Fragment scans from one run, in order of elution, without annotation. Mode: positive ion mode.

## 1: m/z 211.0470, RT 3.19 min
86.0562  94, 98.0146  35, 103.0047  14, 114.0383  20, 126.0120  16, 138.0645  78, 139.0692  13, 148.0092  25, 153.9987  34, 154.0438  16, 155.0792  26, 164.0294  16, 168.9742  10, 170.0103  24, 170.9664  24, 177.9166  24, 177.9713  21, 183.0642  83, 183.9870  10, 184.0512  18, 189.8362  19, 193.0350  15, 211.0470  1000

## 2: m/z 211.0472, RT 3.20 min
86.0593  118, 98.0169  75, 99.0127  20, 110.0168  12, 114.0408  47, 121.0411  19, 125.9284  17, 138.0630  23, 139.0611  17, 139.9830  21, 147.0224  12, 148.0072  12, 154.0081  48, 154.0415  24, 156.0852  19, 164.0313  28, 166.0168  9, 167.0155  22, 182.9259  17, 183.0631  80, 186.8504  24, 190.8886  18, 194.9726  13, 195.9777  28, 204.9017  21, 211.0456  1000

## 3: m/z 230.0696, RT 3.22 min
82.0233  112, 82.9072  54, 84.0072  105, 86.0569  1000, 87.0588  254, 99.0349  123, 118.0285  83, 125.0126  243, 126.0052  76, 128.9240  65, 132.0406  569, 142.0863  40, 146.9252  94, 181.0125  406, 184.0847  72, 186.9008  109, 209.0214  80

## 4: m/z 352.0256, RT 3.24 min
84.0087  61, 87.0595  55, 108.0326  67, 112.0275  49, 116.0189  101, 120.0213  57, 122.9977  73, 131.0254  63, 134.9753  59, 136.9531  51, 144.0140  61, 153.9271  53, 155.0070  73, 159.9335  81, 162.0243  75, 179.0348  603, 179.9997  57, 180.0387  138, 188.9265  63, 193.0467  53, 194.0266  101, 234.9405  55, 235.0005  1000, 236.0017  53, 240.9771  59, 250.9910  67, 278.0643  65, 306.9268  63, 306.9787  79, 307.0692  77, 328.9224  73, 331.9933  69, 333.9907  63, 341.0461  65, 345.9487  73, 352.0227  366

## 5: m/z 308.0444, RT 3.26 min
91.0168  73, 127.0538  266, 129.9896  55, 136.0141  810, 143.0534  93, 146.9671  83, 148.0063  55, 164.9809  675, 166.0091  73, 167.9859  76, 168.0220  62, 175.9896  93, 181.0264  97, 181.9985  1000, 196.9561  97, 232.8232  118, 246.9917  76, 248.9690  62, 251.8008  131, 260.0232  131, 261.9393  97, 262.0695  55, 271.9878  66, 272.7561  62, 274.9643  86, 283.7672  93, 284.9980  80, 289.9924  62, 293.9928  86, 300.9917  55, 303.7793  118, 304.9928  83, 306.0390  97

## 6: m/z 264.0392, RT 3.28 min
86.0617  57, 98.9775  39, 99.0291  42, 103.0138  57, 120.0268  1000, 121.0305  165, 127.0309  64, 154.8700  41, 156.0067  53, 161.9288  37, 166.0103  504, 167.0119  110, 190.0349  37, 207.0855  35, 225.9410  34, 226.9773  44, 249.0049  48, 250.0129  53, 264.0364  37

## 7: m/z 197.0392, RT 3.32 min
86.0590  52, 98.0151  160, 98.9277  31, 99.0161  55, 100.0286  159, 113.0273  51, 122.0303  43, 123.0335  39, 124.0605  74, 127.0339  39, 141.0757  26, 152.9966  69, 153.9824  34, 154.0038  76, 155.0144  51, 160.9995  49, 169.0560  186, 171.9460  35, 176.8911  34, 178.9207  39, 180.0180  42, 182.0074  45, 186.9315  51, 187.9369  45, 190.8736  26, 192.8923  71, 195.0052  34, 197.0401  1000

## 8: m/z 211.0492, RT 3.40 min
86.0576  142, 98.0071  46, 98.9279  34, 124.9973  16, 137.0075  29, 138.0634  48, 138.9942  37, 141.0374  25, 154.0013  102, 168.9857  38, 183.0325  32, 183.0719  60, 184.0517  32, 194.0176  16, 209.0298  30, 211.0496  1000

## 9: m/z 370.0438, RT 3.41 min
84.9174  46, 86.0560  99, 131.9973  87, 132.9797  55, 134.8322  42, 156.0099  38, 159.9576  41, 159.9754  62, 177.9795  489, 178.9879  81, 183.0693  153, 187.9648  59, 188.9625  49, 194.0264  41, 205.8768  38, 205.9620  190, 211.0464  70, 229.0534  377, 230.0536  56, 247.9845  49, 259.7704  35, 260.0315  46, 265.9545  48, 267.0057  39, 272.8298  39, 273.0112  1000, 274.0168  52, 274.1324  41, 285.9943  39, 286.9302  43, 300.9525  52, 300.9965  455, 301.9993  63, 310.3345  35, 327.9698  39, 330.7171  42

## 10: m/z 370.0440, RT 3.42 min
86.0601  77, 87.0603  38, 117.0231  41, 135.9926  42, 137.0031  45, 159.9796  124, 163.9260  48, 177.9798  452, 178.9783  62, 183.0697  50, 192.9994  36, 205.9646  183, 206.9639  85, 211.0476  83, 212.0539  49, 229.0514  1000, 230.0539  164, 258.9055  42, 265.9178  66, 272.9825  42, 273.0128  867, 273.1961  57, 274.0154  186, 286.9260  49, 295.8743  38, 298.9716  52, 300.9938  611, 301.9826  64, 302.9775  42, 304.8988  77, 312.9240  46, 320.9434  45, 330.9356  50, 337.9437  42, 342.0036  39, 363.1356  41

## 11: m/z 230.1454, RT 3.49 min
116.0214  109, 181.0181  321, 182.0173  89, 195.9463  119, 209.8520  46, 212.0202  195, 212.1441  89, 230.1467  1000

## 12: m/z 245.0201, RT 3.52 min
84.9208  39, 98.9299  65, 120.0199  87, 133.0158  74, 145.0371  71, 150.9490  65, 157.9714  100, 162.9217  58, 172.0398  81, 172.9191  103, 185.0428  74, 200.0139  90, 201.0481  84, 218.7962  45, 238.9202  77, 242.0323  61, 245.0208  1000

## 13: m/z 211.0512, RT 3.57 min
86.0539  122, 98.0169  73, 105.0041  57, 114.0390  81, 127.0319  32, 149.8729  45, 153.0021  43, 154.0036  144, 155.0114  61, 155.0882  41, 164.9157  51, 169.8717  39, 177.0260  67, 183.0648  181, 203.9994  57, 211.0510  1000

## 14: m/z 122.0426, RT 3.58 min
79.0200  110, 105.0234  1000, 106.0270  124, 106.9735  58, 122.0433  183

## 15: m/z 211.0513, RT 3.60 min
86.0563  312, 98.0166  112, 104.9857  46, 113.0196  42, 114.0398  59, 122.0293  42, 135.0149  42, 149.8753  51, 154.0024  57, 168.0073  44, 183.0311  49, 183.0707  105, 184.8832  51, 187.9494  44, 192.8022  51, 195.9817  63, 202.8109  44, 204.8488  46, 211.0494  1000

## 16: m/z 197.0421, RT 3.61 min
84.9220  24, 98.0168  84, 98.9413  25, 124.0567  72, 141.0750  19, 145.0165  46, 153.0074  56, 154.0032  103, 169.0118  27, 169.0605  153, 170.0616  32, 172.8999  24, 173.1453  32, 174.8998  55, 180.0274  39, 191.9051  43, 195.0246  21, 197.0425  1000

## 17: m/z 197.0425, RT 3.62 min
98.0112  130, 115.9032  55, 116.9016  46, 120.9045  42, 124.0547  155, 131.8923  55, 137.9025  40, 144.0010  63, 151.0213  86, 153.8916  44, 154.0039  90, 177.9958  31, 197.0419  1000

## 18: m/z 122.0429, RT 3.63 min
79.0194  69, 105.0223  1000, 122.0439  437

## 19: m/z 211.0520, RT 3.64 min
86.0589  47, 87.0569  32, 94.0314  26, 98.0188  35, 99.0244  39, 113.0188  44, 114.0408  122, 125.9302  28, 127.0286  43, 150.9749  38, 152.9953  28, 153.9938  43, 154.0191  29, 164.0620  39, 165.9526  28, 176.9024  37, 183.0683  82, 185.0319  25, 191.0373  24, 193.9605  19, 194.0307  34, 211.0518  1000

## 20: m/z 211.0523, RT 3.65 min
84.9183  29, 86.0580  173, 86.8932  13, 87.0625  24, 94.0220  39, 98.0194  71, 125.9803  23, 129.9223  22, 131.8648  33, 146.9872  38, 154.0054  61, 158.9026  24, 166.0492  34, 169.0018  23, 182.0453  39, 183.0766  65, 184.0985  48, 199.0100  38, 207.9822  14, 211.0510  1000

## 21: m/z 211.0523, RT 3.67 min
86.0600  104, 87.0617  26, 98.0180  102, 98.0454  10, 114.0411  70, 138.0650  70, 139.0705  24, 154.0085  55, 154.0342  15, 155.0868  42, 166.0533  54, 167.0844  17, 182.8244  19, 182.8763  18, 183.0690  34, 184.9404  25, 190.9230  28, 197.0527  18, 211.0533  1000

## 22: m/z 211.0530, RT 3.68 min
86.0577  162, 96.0451  36, 98.0170  177, 114.0255  54, 114.0417  73, 116.9475  25, 137.0088  27, 138.0665  23, 139.0615  25, 140.0929  37, 149.0649  27, 149.8684  22, 153.0472  40, 154.0142  32, 155.0889  55, 155.9007  22, 158.9264  32, 161.9347  36, 183.0690  49, 186.9099  20, 193.0212  28, 195.9298  39, 204.8887  33, 205.9467  32, 207.9020  28, 211.0529  1000

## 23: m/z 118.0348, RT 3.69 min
105.0257  129, 118.0336  1000

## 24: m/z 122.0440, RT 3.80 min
103.0113  27, 104.9967  39, 105.0256  1000, 106.0257  170, 108.9868  46, 122.0435  264

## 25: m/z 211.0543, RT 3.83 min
86.0596  92, 98.0136  76, 108.0356  28, 110.0149  30, 114.0404  105, 125.0120  26, 127.0597  44, 138.0680  129, 139.0679  37, 143.9353  59, 152.9987  50, 154.0094  159, 155.0882  44, 161.9371  48, 165.0029  37, 175.0702  35, 177.8988  44, 183.0737  168, 185.0852  46, 186.9962  42, 211.0525  1000

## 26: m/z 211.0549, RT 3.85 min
83.0065  27, 86.0611  113, 98.0200  60, 99.0236  20, 104.0209  39, 108.0211  16, 114.0424  21, 118.8715  24, 138.0640  48, 143.0052  24, 153.0001  24, 154.0077  35, 155.0895  31, 166.9877  40, 183.0430  28, 183.0737  61, 186.9921  36, 191.9336  23, 211.0541  1000

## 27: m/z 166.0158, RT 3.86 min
84.9238  160, 104.0231  105, 112.9894  96, 115.9102  76, 120.0289  1000, 120.9275  52, 121.0348  166, 122.0312  50, 124.0013  122, 124.0408  105, 125.9343  52, 126.1376  38, 131.9662  61, 133.8851  50, 143.9368  166, 144.0018  67, 147.9977  55, 148.9496  58, 150.8510  55, 152.9300  44, 161.9207  67, 162.9378  55

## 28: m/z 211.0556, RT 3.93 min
86.0618  143, 96.0402  45, 98.0181  60, 114.0446  129, 132.9253  34, 138.0690  47, 145.9646  36, 146.9712  47, 154.0083  66, 157.9665  31, 166.0557  31, 179.9694  25, 180.8466  39, 183.0625  33, 199.9727  42, 204.9146  36, 211.0545  1000

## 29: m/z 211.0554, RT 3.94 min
86.0594  182, 98.0070  37, 125.9805  30, 137.0130  30, 138.0729  49, 143.0558  20, 144.9641  31, 149.8792  68, 150.8683  22, 153.0004  28, 154.0080  67, 155.0118  26, 156.9937  20, 166.0589  21, 168.0445  22, 183.0704  113, 194.0403  29, 195.0457  19, 211.0553  1000

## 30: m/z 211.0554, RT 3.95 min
86.0585  165, 87.0650  29, 98.0169  164, 102.9179  28, 107.0260  18, 125.0213  42, 138.0480  17, 138.0764  24, 154.0113  107, 166.0026  24, 166.0565  19, 167.8849  20, 168.0102  25, 169.0353  28, 169.9203  25, 170.9364  20, 179.9502  40, 183.0667  17, 184.8584  22, 194.0376  15, 211.0546  1000

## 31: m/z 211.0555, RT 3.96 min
84.0435  38, 86.0617  156, 98.0175  160, 99.0154  42, 112.0475  48, 114.0437  67, 128.9321  71, 138.0702  103, 153.0165  55, 154.0108  48, 155.0154  46, 155.0889  44, 166.0574  57, 167.0911  73, 183.0724  135, 185.0885  30, 185.9161  40, 188.9989  59, 211.0562  1000

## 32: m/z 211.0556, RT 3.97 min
84.9284  29, 86.0602  96, 98.0188  41, 127.0321  33, 135.9509  13, 138.0383  45, 138.0714  48, 143.9435  42, 147.8828  30, 147.9269  31, 149.8697  16, 153.0007  34, 154.0125  71, 154.9618  18, 155.9892  16, 156.0115  25, 167.0682  33, 183.0744  125, 184.0402  14, 185.0270  20, 211.0560  1000

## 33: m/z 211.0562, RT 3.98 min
82.0311  21, 86.0586  156, 87.0586  23, 98.0163  31, 126.8703  37, 127.0314  28, 138.0701  21, 148.9417  23, 153.0037  33, 154.0038  23, 155.0876  43, 156.9516  22, 168.8688  28, 183.0718  70, 184.0849  29, 185.9481  40, 194.0337  24, 206.9646  47, 211.0553  1000

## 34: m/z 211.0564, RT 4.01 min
74.8998  19, 84.9174  35, 86.0613  126, 87.0576  42, 93.0292  35, 98.0348  28, 122.9874  50, 133.9571  34, 137.0108  32, 138.0694  72, 139.0759  37, 146.9241  23, 153.0013  37, 154.0090  179, 154.0590  41, 155.0083  61, 161.9358  42, 165.8849  31, 173.9941  38, 183.0704  123, 188.8931  42, 194.0357  18, 194.8988  19, 211.0554  1000

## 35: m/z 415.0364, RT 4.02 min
81.0001  23, 91.0152  95, 92.0186  23, 107.0439  83, 115.0091  21, 119.0004  51, 119.0355  1000, 120.0399  131, 135.0229  143, 136.0268  36, 161.0274  24, 215.9161  21, 221.9019  23, 249.9809  26, 253.9316  35, 266.8021  23, 308.3214  36, 369.6688  27, 383.9359  21, 401.9281  23, 415.0392  51

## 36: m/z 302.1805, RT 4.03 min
88.0031  82, 102.0499  85, 102.9002  94, 106.0430  100, 122.9879  88, 137.9584  58, 144.8467  55, 144.9513  64, 151.9146  52, 170.9748  106, 172.9387  48, 180.9618  91, 198.8168  70, 201.9393  61, 217.0424  73, 233.8562  103, 236.8945  36, 240.9161  64, 258.1617  76, 260.9024  103, 269.2073  115, 284.1781  136, 285.9109  64, 299.7266  58, 302.1776  1000

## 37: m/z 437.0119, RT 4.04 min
80.9146  19, 84.0076  22, 120.0134  26, 121.0355  24, 134.8684  29, 158.9314  15, 162.9053  19, 169.0271  24, 176.9497  22, 183.0726  23, 189.9604  37, 190.9473  20, 211.0536  27, 258.8820  23, 268.9228  21, 290.9504  16, 307.8822  26, 310.1021  42, 315.6760  20, 316.8380  19, 339.7245  26, 341.0734  23, 350.7676  26, 357.9759  24, 365.9215  17, 371.0229  28, 376.0272  27, 376.3053  26, 381.8857  24, 385.4236  20, 392.7459  20, 394.8824  19, 412.8263  16, 429.0499  23, 434.9980  16, 437.0124  1000

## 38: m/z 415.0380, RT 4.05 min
91.0161  45, 99.0014  64, 107.0150  59, 107.0408  121, 110.9799  76, 112.9452  43, 115.0324  87, 117.0184  66, 119.0352  1000, 120.0404  140, 133.0111  78, 135.0218  151, 136.0262  116, 170.9918  50, 177.8597  61, 178.8179  50, 187.9276  54, 190.8833  66, 190.9172  50, 205.0055  59, 211.0524  38, 218.9120  52, 226.0587  76, 258.0610  69, 266.7904  76, 294.7631  47, 317.0828  66, 325.8874  50, 336.6958  31, 337.0003  43, 358.8835  76, 362.2857  80, 376.7813  33, 394.8456  28, 397.9384  54

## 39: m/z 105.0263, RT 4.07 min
79.0221  133, 103.0143  65, 105.0261  1000

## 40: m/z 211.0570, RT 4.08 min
82.0611  28, 86.0603  224, 98.0198  151, 108.8674  71, 114.0415  71, 131.8766  39, 137.0154  52, 154.0112  68, 156.0705  28, 166.0548  30, 167.0858  36, 168.8525  44, 169.9774  66, 183.0634  37, 211.0568  1000

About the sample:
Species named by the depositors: Escherichia coli
MS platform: maXis 4G
Material: culture supernatant
Extract: solid-phase extraction, methanol eluate
Medium: tryptic soy broth
Dataset: AMG Bloom Attack
Keywords: bacteria, cultures, bloom
